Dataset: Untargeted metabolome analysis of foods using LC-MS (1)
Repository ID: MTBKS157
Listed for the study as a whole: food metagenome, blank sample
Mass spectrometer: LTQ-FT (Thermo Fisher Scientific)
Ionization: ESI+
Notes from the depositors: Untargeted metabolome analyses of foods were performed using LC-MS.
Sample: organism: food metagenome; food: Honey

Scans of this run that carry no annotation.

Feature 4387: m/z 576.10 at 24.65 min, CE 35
557.328=100 558.251=86 440.810=33 396.187=30 486.172=28 282.261=22 547.242=19 414.404=16 548.928=16 456.280=15 394.211=15 477.819=13 276.175=13 522.466=13 539.324=12 444.346=11 354.233=9 416.883=7 355.315=7 495.037=7 306.209=7 476.539=7

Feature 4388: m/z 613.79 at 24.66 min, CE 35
596.297=100 595.420=100 451.278=83 602.144=50 559.042=50 578.391=36 240.253=32 434.515=31 415.120=26 325.079=18 466.205=11 277.161=11 258.200=8 432.108=7

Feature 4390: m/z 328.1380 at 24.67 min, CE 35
310.129=100

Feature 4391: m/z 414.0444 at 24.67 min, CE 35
324.115=100 395.909=21 294.112=15 282.117=11

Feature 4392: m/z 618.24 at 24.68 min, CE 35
328.147=100 310.183=42 600.369=28 528.114=18 607.321=18 599.640=16 605.814=11 603.225=10 372.190=9 581.134=8 479.778=7 456.318=7 582.264=6 502.789=6 467.839=6 518.815=6 592.393=5 438.167=5 601.398=5 387.226=5 386.106=4 532.560=4

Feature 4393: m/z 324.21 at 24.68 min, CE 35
268.164=100 306.118=12 288.052=10 234.122=9 250.102=3

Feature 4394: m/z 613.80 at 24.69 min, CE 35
595.446=100 414.323=32 596.483=31 518.446=28 571.923=23 460.418=22 569.398=20 433.371=15 356.157=10 530.050=9 565.996=9 450.282=6

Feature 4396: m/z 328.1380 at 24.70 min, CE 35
310.168=100

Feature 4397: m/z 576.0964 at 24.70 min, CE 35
557.376=100 486.068=94 558.317=65 532.302=35 488.033=24 414.382=24 456.438=16 371.867=16 501.346=12 457.376=11 411.963=11 522.374=6 396.138=4

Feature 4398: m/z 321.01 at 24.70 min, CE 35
202.894=100 240.026=85 285.216=60 195.203=51 217.231=26

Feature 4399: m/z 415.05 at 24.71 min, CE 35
325.023=100 397.239=31 396.426=22 324.092=22 405.186=12 295.057=12 405.831=10 354.964=7 369.328=5 274.192=5 330.121=3 282.034=3

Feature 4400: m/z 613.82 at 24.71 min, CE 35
595.313=100 596.211=66 577.288=27 586.965=19 559.374=15 524.235=15 268.113=14 509.300=12 604.771=11 554.937=11 474.295=11 452.114=8 269.092=7 356.116=6 310.146=6 578.164=6 603.838=6 549.231=6 451.295=5 328.261=5 560.333=3 550.270=3

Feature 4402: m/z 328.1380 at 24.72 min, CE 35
310.136=100

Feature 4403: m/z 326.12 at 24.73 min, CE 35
269.222=100 289.933=91 308.249=84 270.298=36 268.156=33 259.864=29 309.202=16 234.118=16 163.930=13 227.110=12 254.129=11 213.153=11 163.200=10 272.161=7 226.130=6 251.232=6 290.937=6 282.150=5 182.117=4 234.910=4 211.103=4 140.921=4

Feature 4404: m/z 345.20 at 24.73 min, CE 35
262.158=100 244.085=17 327.273=9

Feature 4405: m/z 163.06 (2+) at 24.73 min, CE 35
116.948=100 144.834=88 134.897=17 107.034=9 126.958=9 114.950=6 96.938=6 102.615=4 84.896=4

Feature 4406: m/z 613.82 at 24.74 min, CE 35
596.301=100 595.396=84 469.269=52 451.465=51 590.052=51 553.307=49 434.374=49 482.122=34 433.258=34 570.215=33 550.268=29 511.067=26 435.865=24 198.127=24 483.397=24 430.089=23 569.399=22 597.549=21 347.217=16 577.179=15 466.335=13 328.991=12

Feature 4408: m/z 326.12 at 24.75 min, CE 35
289.992=100 269.171=93 308.194=60 268.090=29 271.985=25 270.210=24 298.237=18 234.116=17 259.816=15 234.931=14 235.976=12 262.179=12 163.859=7 233.186=7 280.214=6 163.131=5 294.247=4 239.040=4 215.992=4 298.891=4 241.975=3 196.085=3

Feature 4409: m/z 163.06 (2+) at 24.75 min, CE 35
116.950=100 144.933=86 126.928=14 134.789=14 84.779=5 98.756=4

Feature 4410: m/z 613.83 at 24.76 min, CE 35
595.370=100 596.304=42 434.472=30 560.285=24 522.965=18 571.981=16 359.910=14 541.221=11 404.266=11 469.213=6 451.118=6

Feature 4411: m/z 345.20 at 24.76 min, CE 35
262.125=100 244.186=13 327.204=10

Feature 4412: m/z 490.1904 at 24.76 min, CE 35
474.233=100 473.340=41 472.070=9 312.275=8 310.106=8 311.156=7 166.093=4 330.184=4 456.081=3

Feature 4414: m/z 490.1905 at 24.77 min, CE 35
472.211=100 310.240=9

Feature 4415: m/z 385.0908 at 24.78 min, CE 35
367.192=100 294.991=64 324.939=59 276.968=54 349.041=37 223.025=9 258.919=9 331.105=6 306.082=4 264.923=4 340.314=4 307.105=3

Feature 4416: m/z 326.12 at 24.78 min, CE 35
269.248=100 268.273=32 308.094=32 270.225=23 289.771=16 293.958=6 109.114=6 309.380=5 248.034=5 225.856=5 280.061=5 252.099=4 214.073=4

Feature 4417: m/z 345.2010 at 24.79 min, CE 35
262.132=100 244.203=17 327.196=7

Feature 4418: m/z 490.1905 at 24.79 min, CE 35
474.297=100 473.468=23 472.327=10 312.152=9 310.115=5

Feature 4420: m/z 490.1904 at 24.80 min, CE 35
472.191=100 310.149=9 166.012=4

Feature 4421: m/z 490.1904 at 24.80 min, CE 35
474.266=100 473.228=28 312.261=5 472.295=5 311.180=4 310.216=4

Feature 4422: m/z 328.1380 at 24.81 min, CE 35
312.157=100 310.248=9

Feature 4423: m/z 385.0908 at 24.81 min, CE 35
366.982=100 294.847=69 325.073=52 277.020=38 349.128=34 336.913=8 265.045=6 258.984=5 307.043=4 331.160=4

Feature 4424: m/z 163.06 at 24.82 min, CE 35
144.973=100 116.976=94 134.930=20 126.867=9 114.936=8 106.959=7 96.947=3

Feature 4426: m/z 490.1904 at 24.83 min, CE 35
472.213=100 310.166=10 166.116=3

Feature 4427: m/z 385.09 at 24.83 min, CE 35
367.052=100 325.025=74 294.972=69 276.917=47 348.891=42 259.002=18 306.966=6 265.011=6 222.772=4 330.918=4 336.840=4 375.916=4

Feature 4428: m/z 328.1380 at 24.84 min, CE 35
312.146=100 310.151=7

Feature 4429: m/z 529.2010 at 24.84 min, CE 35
512.264=100 494.049=6 350.346=4 368.268=3

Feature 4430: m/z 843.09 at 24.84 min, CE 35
659.355=100 783.518=81 644.117=76 529.385=58 221.216=40 798.501=35 437.405=28 824.056=17

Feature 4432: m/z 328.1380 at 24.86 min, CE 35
311.133=100

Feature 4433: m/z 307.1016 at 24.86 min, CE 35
288.943=100 270.995=33 261.013=19 252.903=15 229.004=14 144.996=14 241.158=11 211.070=9 279.027=9 246.116=7 217.058=6 199.039=6 243.131=5 246.903=4 193.003=4 126.987=4 298.115=3 181.057=3 262.014=3 163.025=3

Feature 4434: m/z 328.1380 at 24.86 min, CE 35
312.141=100 310.177=8

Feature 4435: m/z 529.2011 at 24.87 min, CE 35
512.318=100 494.261=11 511.666=10 368.272=7 350.317=5

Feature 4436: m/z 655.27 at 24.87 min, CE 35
639.226=100 637.334=20 467.490=19 264.962=17 619.313=10 300.939=8 445.442=8 588.616=8

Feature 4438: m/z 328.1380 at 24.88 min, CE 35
311.147=100

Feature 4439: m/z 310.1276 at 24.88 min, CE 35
292.200=100 264.101=23 166.077=18 282.124=17 178.062=11 120.000=5

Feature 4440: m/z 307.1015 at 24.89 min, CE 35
289.055=100 271.073=22 261.170=14 144.979=9 126.997=8 216.881=7 279.077=7 253.085=6 246.914=6 240.938=6 210.854=4 259.306=4 228.952=4 243.121=4 185.103=3

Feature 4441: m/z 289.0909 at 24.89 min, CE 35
271.052=100 253.011=42 126.939=39 169.042=33 280.047=26 234.940=25 222.975=22 243.133=16 144.988=13 229.130=12 240.888=12 192.944=11 109.057=9 227.096=7 199.132=7 216.935=6 200.076=5 244.021=5 224.965=4 261.145=4 180.926=4 133.066=3

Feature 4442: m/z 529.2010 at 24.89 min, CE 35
512.171=100 494.267=8 368.299=4 367.147=4 350.169=4

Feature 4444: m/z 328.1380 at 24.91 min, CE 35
311.157=100

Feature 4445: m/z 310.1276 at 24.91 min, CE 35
292.152=100 264.175=23 166.048=16 282.072=14 177.972=8 120.079=3

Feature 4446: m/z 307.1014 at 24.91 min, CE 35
288.957=100 270.908=39 145.036=29 261.029=26 229.074=16 243.020=15 126.964=11 278.919=9 211.172=7 204.954=6 130.139=5 181.205=5 245.018=5 235.037=5 253.062=5 285.839=5 129.056=4 222.965=4 240.766=3

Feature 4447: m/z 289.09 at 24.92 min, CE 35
271.132=100 280.109=47 200.163=29 127.066=28 252.945=23 168.994=11 211.150=10 144.845=9 261.093=9 225.076=8 198.859=8 223.151=8 241.228=7 243.125=7 234.840=7 208.079=7 162.861=6 201.134=5 109.108=5 180.925=5 229.170=4 217.145=4

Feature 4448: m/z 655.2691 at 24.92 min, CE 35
643.108=100 637.296=96 620.310=26 601.368=26 330.270=16 546.133=10

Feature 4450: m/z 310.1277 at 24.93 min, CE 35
292.112=100 264.114=22 166.029=17 282.092=17 178.037=9 120.007=3

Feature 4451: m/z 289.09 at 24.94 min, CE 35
271.053=100 253.067=35 126.982=31 280.085=25 144.969=20 199.006=18 243.093=15 223.031=13 169.009=12 261.034=11 200.135=11 211.154=10 208.044=7 206.959=6 179.143=5 225.076=5 174.960=5 205.008=5 271.907=5 235.194=4 153.049=3 229.160=3

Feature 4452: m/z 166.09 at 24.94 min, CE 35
119.912=100 148.912=8

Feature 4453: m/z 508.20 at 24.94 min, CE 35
166.032=100 490.258=95 424.265=20 498.796=16 464.221=11 345.781=11 412.293=9 472.491=8 310.327=7 491.334=7 278.218=6 473.321=6 433.214=5 328.188=3

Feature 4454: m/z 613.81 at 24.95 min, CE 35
596.389=100 498.431=42 525.491=41 263.248=40 548.440=38 577.061=38 290.243=37 579.244=35 358.000=26 421.827=18 571.198=16 535.079=13

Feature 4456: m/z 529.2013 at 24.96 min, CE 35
511.257=100 367.172=8 493.285=8 349.221=5

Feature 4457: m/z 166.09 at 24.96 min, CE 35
119.936=100 148.996=11

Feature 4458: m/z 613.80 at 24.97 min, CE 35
595.257=100 596.240=78 452.093=68 434.421=58 403.117=37 286.011=34 328.377=33 504.389=29 453.465=26 366.227=24 544.388=23 433.284=22 576.974=22 601.114=20 416.016=18 343.839=17 324.252=14 553.103=14 487.588=13 310.354=11 355.255=11 467.311=9
